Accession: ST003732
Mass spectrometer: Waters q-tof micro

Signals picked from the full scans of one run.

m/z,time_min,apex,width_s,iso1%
575.497,4.00,1.8e3,4,-
836.526,4.00,1.7e3,1,-
762.509,4.00,1.6e3,4,-
862.539,4.00,1.4e3,2,-
803.663,4.00,1.4e3,1,60
777.609,4.01,6.8e3,3,-
909.546,4.01,6.6e3,3,-
817.562,4.01,3.6e3,2,-
786.523,4.01,3.2e3,1,-
802.538,4.01,2.7e3,2,44
808.491,4.01,2.0e3,4,36
736.511,4.01,2.0e3,4,-
788.589,4.01,1.5e3,2,-
573.483,4.01,1.4e3,3,-
870.540,4.01,1.2e4,3,-
753.527,4.01,1.1e4,7,-
814.543,4.01,6.9e3,4,61
769.542,4.01,3.0e3,2,-
890.635,4.01,2.8e3,5,47
161.132,4.01,1.9e3,2,-
1188.323,4.01,1.4e3,1,74
935.559,4.01,8.2e3,2,43
768.483,4.01,2.6e3,2,-
666.637,4.01,2.6e3,3,46
817.587,4.01,2.4e3,2,-
734.495,4.01,1.7e3,2,-
1195.321,4.01,1.4e3,2,-
864.624,4.02,4.3e3,4,64
923.551,4.02,1.6e3,3,-
620.465,4.02,1.4e3,2,50
696.497,4.02,1.2e4,3,47
807.026,4.02,6.7e3,1,-
908.614,4.02,3.0e3,3,-
870.604,4.02,2.3e3,2,-
786.536,4.02,3.2e3,1,-
791.552,4.03,1.3e4,5,-
896.541,4.03,6.6e3,6,62
734.527,4.03,2.6e3,2,-
781.537,4.03,1.5e3,2,-
836.595,4.03,6.2e3,5,-
715.503,4.03,3.5e3,2,-
803.626,4.03,2.7e3,5,-
817.551,4.03,2.6e3,5,-
840.539,4.03,2.0e3,1,-
871.615,4.03,1.4e3,3,-
768.534,4.03,4.3e3,2,-
861.615,4.03,3.5e3,4,-
923.560,4.04,3.1e3,4,-
880.607,4.04,2.6e3,2,-
589.513,4.04,1.8e3,1,-
812.524,4.04,1.6e3,4,-
834.511,4.04,1.4e3,3,-
787.537,4.04,1.6e3,3,-
768.495,4.05,4.8e3,4,46
768.572,4.05,4.2e3,2,-
907.597,4.05,1.5e3,4,-
769.492,4.05,2.4e3,6,-
930.607,4.06,7.0e3,6,60
794.504,4.06,3.8e3,4,-
772.518,4.06,2.9e3,3,-
589.519,4.06,2.5e3,4,-
760.573,4.06,2.3e3,3,-
832.879,4.06,2.2e3,2,-
715.547,4.06,1.8e3,2,-
766.534,4.06,1.1e4,3,-
913.579,4.06,1.1e4,6,53
861.551,4.06,8.0e3,3,59
922.554,4.06,4.5e3,4,-
878.575,4.06,3.5e3,3,55
753.564,4.06,3.4e3,2,-
726.512,4.06,3.1e3,3,47
818.605,4.06,2.8e3,2,-
728.549,4.06,2.7e3,2,-
782.496,4.06,2.1e3,1,-
493.422,4.06,1.7e3,1,-
837.560,4.06,1.7e3,2,-
891.645,4.06,1.6e3,5,-
786.587,4.06,3.4e3,2,49
729.572,4.06,1.6e3,1,-
1181.748,4.06,1.6e3,2,-
779.577,4.07,7.8e3,2,-
906.598,4.07,4.1e3,4,-
846.600,4.07,4.1e3,6,-
686.557,4.07,3.8e3,3,51
339.290,4.07,2.5e3,3,-
935.571,4.07,2.0e3,1,-
556.530,4.07,6.9e3,2,44
668.545,4.07,4.0e3,2,37
692.540,4.07,2.2e3,1,-
814.594,4.07,2.1e3,2,-
812.590,4.07,2.0e3,2,-
848.545,4.07,1.9e3,5,-
719.537,4.07,8.2e3,1,-
692.551,4.07,4.9e3,1,-
800.555,4.07,2.2e3,1,-
834.506,4.07,1.4e3,2,-
676.494,4.08,2.9e3,2,-
842.567,4.08,2.6e3,3,-
831.692,4.08,2.0e3,3,-
847.606,4.08,1.9e3,3,-
